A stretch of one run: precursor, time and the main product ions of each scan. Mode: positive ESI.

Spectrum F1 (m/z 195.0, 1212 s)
88.8|21%
129.7|10%
132.8|25%
137.9|100%
139.1|6%
148.9|2%
150.8|2%
166.0|2%
173.7|2%
176.6|7%
194.9|15%

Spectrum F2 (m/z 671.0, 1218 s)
206.6|2%
208.8|1%
238.9|8%
252.7|4%
282.8|5%
314.6|7%
323.4|1%
324.8|13%
328.8|1%
371.1|1%
400.8|14%
483.8|4%
563.3|2%
566.5|1%
579.2|2%
597.0|10%
639.0|100%
653.0|2%
671.4|1%

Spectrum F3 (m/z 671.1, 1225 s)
193.0|1%
206.9|4%
222.9|2%
236.9|1%
238.8|8%
253.0|5%
282.9|8%
284.9|1%
314.7|8%
324.8|14%
358.8|3%
370.9|2%
388.9|2%
400.8|23%
417.8|2%
418.8|2%
433.0|3%
534.7|2%
596.9|7%
639.0|100%
653.1|3%

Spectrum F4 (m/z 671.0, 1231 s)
206.8|3%
209.0|2%
223.0|1%
238.8|10%
253.0|4%
278.8|2%
282.6|7%
299.0|2%
314.7|12%
324.8|20%
328.8|2%
358.7|2%
371.1|6%
400.8|31%
418.6|5%
533.0|2%
567.0|1%
572.9|4%
595.4|1%
597.1|11%
602.5|2%
638.9|100%
653.1|3%
671.2|2%

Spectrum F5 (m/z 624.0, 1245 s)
513.9|1%
516.0|1%
550.0|4%
552.0|11%
586.0|21%
587.0|3%
587.9|100%

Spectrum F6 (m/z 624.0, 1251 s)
478.0|2%
516.0|2%
550.0|5%
552.0|10%
586.0|17%
587.0|5%
587.9|100%

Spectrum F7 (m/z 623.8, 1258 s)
478.0|2%
493.7|1%
515.9|3%
550.1|4%
551.0|3%
552.0|11%
586.0|17%
587.1|19%
587.9|100%

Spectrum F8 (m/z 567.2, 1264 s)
294.4|2%
330.4|2%
334.9|3%
373.3|1%
430.7|3%
467.1|100%
468.2|35%
485.2|1%
495.1|8%
496.1|3%
502.6|1%
509.1|2%
521.0|2%
558.2|1%
567.2|49%

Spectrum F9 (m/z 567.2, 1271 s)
253.9|1%
275.2|1%
276.6|2%
294.5|2%
305.8|1%
438.5|2%
467.2|100%
468.2|32%
475.0|2%
485.0|1%
486.1|3%
495.2|10%
496.3|1%
502.9|2%
520.8|2%
549.5|1%
561.2|2%
567.2|44%

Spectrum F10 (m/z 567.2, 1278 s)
270.5|3%
276.7|1%
353.9|2%
420.1|1%
422.9|1%
448.9|1%
466.5|1%
467.2|100%
468.2|26%
477.1|1%
495.1|13%
496.1|5%
502.7|2%
567.1|43%

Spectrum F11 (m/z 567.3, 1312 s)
220.0|1%
324.8|3%
438.8|1%
467.1|100%
468.1|21%
470.7|1%
484.9|3%
491.7|1%
495.2|4%
496.4|3%
498.5|3%
567.1|38%

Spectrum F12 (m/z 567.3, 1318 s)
172.8|1%
273.3|2%
277.0|2%
328.4|1%
334.8|2%
362.6|5%
375.7|1%
430.4|3%
443.1|2%
466.5|1%
467.1|100%
468.1|37%
485.1|1%
489.2|1%
495.1|12%
496.1|4%
502.9|2%
567.1|74%

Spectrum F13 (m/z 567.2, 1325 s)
226.6|3%
384.0|1%
387.2|1%
394.2|2%
430.8|1%
431.6|1%
467.1|100%
468.1|26%
470.8|2%
484.8|1%
488.9|2%
495.3|8%
496.2|4%
503.1|2%
550.1|1%
567.2|40%

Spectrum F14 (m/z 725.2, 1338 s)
220.8|1%
337.0|16%
349.4|1%
369.0|5%
372.1|3%
375.2|4%
376.4|5%
377.3|15%
379.0|60%
393.1|3%
393.9|3%
396.0|4%
400.2|1%
402.9|2%
403.6|2%
405.9|4%
408.4|2%
409.5|4%
410.4|2%
411.1|100%
412.0|3%
415.6|4%
416.9|1%
417.7|3%
418.6|14%
419.4|15%
429.0|2%
432.6|2%
439.1|2%
440.6|2%
448.2|3%
451.0|3%
693.2|1%
698.9|1%
723.5|3%
725.4|1%

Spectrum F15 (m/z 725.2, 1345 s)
337.0|6%
340.5|2%
368.5|3%
369.1|1%
373.7|2%
375.9|1%
376.8|5%
377.4|7%
379.0|52%
385.9|2%
389.2|3%
392.4|4%
394.5|4%
396.8|1%
398.8|3%
406.4|2%
407.9|2%
409.9|2%
411.0|100%
412.7|2%
414.2|5%
415.7|4%
416.4|3%
417.3|5%
418.9|25%
419.8|2%
426.6|3%
436.4|2%
439.7|4%
444.7|2%
589.0|3%
655.9|1%
693.2|4%
695.2|1%
707.2|3%
724.8|1%

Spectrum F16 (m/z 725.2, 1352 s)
337.0|11%
347.5|2%
370.6|5%
377.3|6%
378.9|62%
386.5|2%
389.5|2%
394.6|3%
405.1|5%
408.8|16%
411.0|100%
414.7|8%
416.5|12%
417.5|5%
418.7|12%
435.1|5%
442.4|4%
452.9|4%
520.8|2%
608.3|3%
627.9|3%
661.0|6%
689.1|4%
692.6|13%
725.3|8%

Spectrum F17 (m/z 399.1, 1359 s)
142.9|2%
183.4|1%
198.8|25%
224.8|2%
239.3|10%
298.8|100%
342.9|2%
354.9|2%

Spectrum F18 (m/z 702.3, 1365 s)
220.9|2%
227.1|38%
269.9|2%
270.7|4%
314.6|3%
352.8|1%
357.8|2%
358.8|2%
396.7|2%
458.9|6%
465.0|1%
490.9|2%
497.7|1%
552.8|2%
554.1|4%
570.7|2%
597.2|2%
624.9|4%
641.1|5%
666.8|3%
669.3|3%
670.0|4%
673.6|2%
684.3|3%
685.0|100%
702.0|4%

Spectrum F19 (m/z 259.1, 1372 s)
91.0|6%
92.8|11%
95.0|5%
104.9|10%
106.9|11%
116.9|9%
119.0|17%
120.9|9%
129.0|5%
131.0|33%
132.9|14%
143.0|9%
144.9|31%
147.1|6%
148.7|6%
157.0|36%
159.0|24%
160.9|5%
164.8|9%
169.0|5%
170.9|28%
172.9|16%
174.2|6%
176.9|19%
181.0|18%
185.1|29%
187.0|10%
189.0|6%
195.1|17%
196.9|13%
199.0|67%
211.0|6%
213.0|100%
223.0|42%
230.9|11%
241.0|84%

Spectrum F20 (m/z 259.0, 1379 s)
91.0|9%
94.9|10%
105.0|11%
106.9|27%
116.9|10%
118.9|19%
120.9|9%
129.1|6%
131.0|29%
133.0|13%
134.9|6%
142.9|13%
145.0|36%
146.9|10%
155.0|8%
157.0|21%
159.0|35%
164.9|8%
168.9|6%
171.0|32%
172.9|13%
175.0|9%
176.8|16%
181.0|21%
185.0|30%
187.1|8%
188.8|6%
194.9|16%
197.0|16%
199.0|68%
202.9|8%
210.9|8%
213.1|100%
216.8|9%
223.1|39%
241.0|77%

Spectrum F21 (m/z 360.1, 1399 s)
104.9|5%
105.9|3%
116.9|4%
119.0|5%
130.9|6%
136.8|4%
139.7|10%
143.0|4%
144.8|7%
148.8|3%
152.8|4%
153.9|3%
157.0|5%
159.0|2%
162.9|3%
165.0|7%
171.0|14%
175.0|3%
177.5|2%
184.9|5%
187.0|7%
192.9|3%
204.0|3%
204.9|8%
213.1|4%
219.9|4%
246.4|3%
247.0|15%
260.1|6%
272.0|2%
275.9|15%
294.2|4%
300.0|4%
328.1|100%
329.1|17%
360.1|14%

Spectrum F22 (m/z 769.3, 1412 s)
378.9|1%
383.1|1%
423.1|1%
423.9|1%
455.1|3%
456.3|1%
664.3|3%
665.2|1%
695.3|3%
696.2|1%
705.2|2%
706.3|1%
737.3|47%
738.3|15%
739.3|3%
740.3|2%
769.3|100%

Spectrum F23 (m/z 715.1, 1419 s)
206.5|10%
223.0|3%
252.9|34%
253.5|3%
258.4|4%
282.8|60%
294.9|3%
300.5|3%
323.4|1%
324.7|47%
329.0|46%
358.8|60%
371.0|7%
376.4|5%
377.1|2%
400.2|6%
400.8|100%
418.8|6%
567.4|3%
593.9|2%
596.9|3%
609.0|3%
639.1|2%
641.2|3%
643.0|4%
683.5|4%
685.2|2%
715.4|4%

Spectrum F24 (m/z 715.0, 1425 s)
206.8|12%
222.9|5%
252.9|32%
282.7|100%
294.9|2%
313.0|1%
323.6|1%
324.8|68%
329.1|47%
355.1|4%
357.7|3%
358.7|50%
371.0|14%
376.8|9%
400.1|4%
400.8|95%
418.8|11%
597.0|10%
639.1|8%
641.1|2%
642.9|5%

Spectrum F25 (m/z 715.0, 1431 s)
206.7|9%
252.9|47%
282.7|85%
300.5|3%
324.9|79%
329.0|33%
346.8|4%
358.7|47%
371.0|5%
376.3|7%
377.0|1%
399.3|4%
400.8|100%
417.9|4%
418.8|17%
547.8|1%
596.9|9%
638.9|13%
641.2|6%
642.8|12%
671.3|3%
696.4|3%

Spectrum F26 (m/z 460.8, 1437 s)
134.0|20%
178.9|4%
188.0|5%
206.7|2%
218.8|100%
238.0|1%
242.7|16%
424.7|1%

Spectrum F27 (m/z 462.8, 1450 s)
134.0|13%
170.6|2%
188.0|5%
218.8|100%
219.8|7%
220.8|4%
242.8|2%
244.8|14%
275.7|1%

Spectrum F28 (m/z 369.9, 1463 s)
120.9|2%
129.8|7%
163.0|2%
177.0|1%
186.9|13%
204.9|47%
237.9|3%
263.9|1%
266.0|1%
316.1|2%
333.9|100%

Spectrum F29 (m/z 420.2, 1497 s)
170.9|4%
189.1|4%
296.1|2%
333.2|2%
344.0|11%
347.9|5%
373.6|14%
375.3|2%
384.0|100%
393.1|2%
400.9|5%
420.1|4%

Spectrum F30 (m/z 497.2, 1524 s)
317.2|1%
376.2|1%
379.0|1%
391.1|1%
393.2|1%
411.1|1%
423.1|7%
424.2|1%
425.2|1%
430.5|1%
439.0|1%
453.3|1%
465.2|11%
466.2|1%
467.2|2%
468.1|1%
497.1|100%

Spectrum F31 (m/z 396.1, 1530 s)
120.8|4%
124.1|4%
124.9|5%
133.0|3%
134.9|5%
149.0|7%
159.0|14%
166.0|49%
166.9|17%
176.3|1%
176.9|34%
181.9|1%
184.0|100%
193.7|5%
199.1|1%
209.9|1%
229.9|14%
232.1|2%
251.0|1%
252.1|2%
268.1|12%
292.1|17%
318.0|1%
325.2|1%
342.1|2%
360.0|88%
378.0|3%
379.6|1%

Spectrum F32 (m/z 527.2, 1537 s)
263.8|1%
294.1|1%
303.8|1%
330.8|1%
336.1|2%
347.2|3%
376.4|4%
379.3|1%
391.0|1%
393.2|7%
394.2|1%
412.2|4%
423.1|49%
424.2|12%
425.1|22%
426.2|2%
431.1|1%
431.8|2%
433.1|1%
453.2|3%
454.0|3%
455.2|2%
461.0|1%
464.3|1%
465.2|22%
466.2|2%
467.1|4%
471.3|1%
483.3|1%
495.2|3%
497.2|31%
498.1|5%
510.2|1%
520.8|1%
525.4|2%
527.1|100%

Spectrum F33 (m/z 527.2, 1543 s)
176.9|1%
294.0|3%
324.9|1%
334.7|2%
336.1|3%
351.2|2%
361.0|1%
374.3|1%
375.3|1%
376.7|1%
379.4|1%
389.1|1%
390.8|1%
393.0|3%
412.0|2%
418.5|1%
423.1|71%
424.1|9%
425.1|24%
426.2|5%
431.4|1%
432.6|2%
435.9|2%
441.6|2%
454.0|2%
459.1|1%
465.1|16%
466.0|4%
467.2|5%
495.1|3%
496.5|2%
497.1|40%
498.1|7%
509.2|1%
510.3|1%
527.1|100%

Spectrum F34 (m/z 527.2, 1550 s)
176.8|2%
293.9|3%
294.8|2%
312.1|2%
319.0|2%
323.0|2%
334.5|3%
376.1|2%
379.1|1%
389.2|2%
392.0|4%
393.1|6%
395.4|4%
398.4|2%
411.9|3%
422.1|2%
423.1|77%
424.2|12%
425.2|26%
426.1|4%
451.6|2%
454.3|2%
460.9|1%
462.8|2%
463.5|2%
465.2|14%
466.2|2%
467.1|7%
472.8|2%
495.2|5%
497.1|39%
498.1|10%
508.8|1%
510.1|4%
519.0|2%
527.1|100%

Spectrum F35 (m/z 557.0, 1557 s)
265.0|2%
296.1|3%
300.6|4%
315.1|4%
338.1|6%
344.3|4%
351.1|21%
352.2|8%
371.1|3%
391.3|3%
393.0|14%
412.1|5%
421.0|8%
423.2|8%
424.9|6%
430.9|7%
431.9|3%
432.6|3%
435.2|6%
453.1|56%
454.2|9%
455.1|20%
456.2|8%
465.2|3%
467.3|6%
484.1|4%
485.1|4%
488.9|3%
495.1|57%
496.0|10%
497.2|29%
527.2|100%
528.0|24%
539.1|30%
540.0|11%
557.1|85%

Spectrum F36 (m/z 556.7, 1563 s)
183.0|2%
264.8|4%
329.2|3%
334.4|2%
335.9|2%
341.1|2%
350.6|3%
351.2|10%
352.4|6%
361.3|2%
366.9|3%
379.8|2%
381.9|3%
388.8|2%
393.0|12%
417.9|2%
420.0|3%
420.6|11%
424.9|2%
431.6|11%
433.1|4%
434.8|5%
453.1|27%
455.0|30%
465.5|2%
478.9|2%
488.7|7%
495.1|59%
497.2|12%
501.3|3%
525.1|2%
527.2|100%
539.1|25%
540.0|5%
546.4|2%
556.4|4%

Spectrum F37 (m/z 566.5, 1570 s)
160.3|1%
163.0|3%
172.8|8%
205.0|77%
206.1|36%
226.6|18%
248.9|2%
294.7|10%
299.5|6%
314.8|3%
318.9|2%
339.1|2%
349.1|5%
362.5|28%
401.2|9%
430.6|91%
467.0|10%
470.3|1%
473.8|2%
475.0|4%
482.1|2%
498.4|12%
502.1|6%
503.9|3%
517.2|5%
520.3|13%
520.9|100%
521.8|25%
533.3|2%
534.1|7%
535.1|5%
537.4|3%
557.0|2%
566.3|10%

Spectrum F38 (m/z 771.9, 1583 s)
274.9|26%
290.7|32%
295.7|13%
314.9|42%
340.8|16%
360.0|13%
363.4|27%
433.4|15%
450.2|32%
457.0|41%
469.0|9%
477.4|35%
499.5|14%
507.8|20%
509.1|28%
538.2|32%
618.1|9%
625.6|18%
634.3|38%
635.5|61%
656.1|26%
665.3|70%
685.3|22%
691.4|75%
693.1|100%
694.2|37%
703.0|23%
726.3|85%
735.0|14%
736.5|18%
740.3|100%
742.1|36%
753.4|46%
754.6|12%
757.3|32%

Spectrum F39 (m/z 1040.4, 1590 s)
607.2|11%
649.2|3%
651.2|69%
652.2|100%
662.2|2%
692.4|3%
693.2|10%
694.1|36%
726.1|8%
803.4|3%
1008.1|2%

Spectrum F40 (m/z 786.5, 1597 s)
253.2|6%
352.9|8%
378.6|20%
395.9|3%
503.9|22%
512.7|3%
524.3|6%
554.7|8%
563.0|3%
569.5|3%
582.4|8%
586.9|6%
606.3|12%
615.0|30%
621.1|4%
624.0|10%
632.3|3%
634.6|13%
644.4|13%
649.1|6%
650.2|35%
674.2|2%
699.3|49%
700.5|13%
727.1|29%
730.2|10%
755.0|14%
757.0|10%
786.4|100%

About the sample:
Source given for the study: six distinct collections of cyanobacteria
Mass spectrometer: LCQ Classic
Preparation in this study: Cyanobacterial extracts fractionated into nine fractions by polarity; LC-MS/MS on an LCQ Classic.
Fraction: E
Dataset: Molecular networking as a dereplication strategy-Figure 3
Repository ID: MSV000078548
